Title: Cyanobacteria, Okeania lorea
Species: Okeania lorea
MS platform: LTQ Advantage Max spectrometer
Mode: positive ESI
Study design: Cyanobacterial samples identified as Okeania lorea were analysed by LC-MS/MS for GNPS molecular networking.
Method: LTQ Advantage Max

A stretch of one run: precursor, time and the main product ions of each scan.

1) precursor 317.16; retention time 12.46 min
139.077 4
171.097 4
185.055 5
204.993 4
229.152 8
247.101 5
263.209 11
271.135 5
281.266 24
299.141 100

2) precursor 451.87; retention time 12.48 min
371.445 4
391.385 9
393.081 7
398.193 12
407.252 82
413.048 8
415.288 5
433.441 22
434.215 4
442.981 100

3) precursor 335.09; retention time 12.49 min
115.872 9
220.203 8
263.035 6
275.146 5
276.994 5
281.343 9
283.704 5
289.317 5
299.205 27
317.186 100

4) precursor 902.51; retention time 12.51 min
444.225 6
555.228 12
670.481 9
795.346 32
813.424 57
866.451 15
867.414 10
884.440 81
885.435 100
886.485 10

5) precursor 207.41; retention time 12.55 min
120.958 6
137.127 5
144.831 5
147.026 11
149.084 8
151.023 8
161.063 4
165.020 100
171.175 5
189.149 24

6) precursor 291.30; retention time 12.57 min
135.085 6
161.051 7
163.161 6
188.890 6
197.093 16
217.071 10
227.185 6
237.234 6
255.044 14
273.189 100

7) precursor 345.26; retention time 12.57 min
247.024 3
263.175 3
272.222 3
273.267 4
282.281 4
290.967 14
309.137 17
313.037 9
327.138 100
328.197 4

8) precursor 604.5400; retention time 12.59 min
487.100 21
540.408 40
545.396 25
547.600 18
568.241 51
568.935 23
572.250 59
577.139 19
586.240 100
587.339 66

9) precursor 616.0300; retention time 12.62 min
470.680 12
471.422 6
529.071 2
537.610 10
542.181 5
551.162 100
551.817 43
552.753 5
583.968 5
597.297 4

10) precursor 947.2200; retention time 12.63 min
391.477 32
800.527 21
820.681 28
862.338 25
878.100 22
887.914 35
902.559 22
903.341 44
911.462 42
928.608 100

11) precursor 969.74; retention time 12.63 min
465.299 32
483.326 22
527.304 74
624.443 21
642.479 25
651.453 28
925.654 100
926.698 45
951.593 68
952.542 37

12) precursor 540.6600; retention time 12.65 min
180.101 18
251.156 13
415.152 48
424.208 17
436.843 15
451.257 76
459.743 21
518.235 16
523.069 16
531.372 100
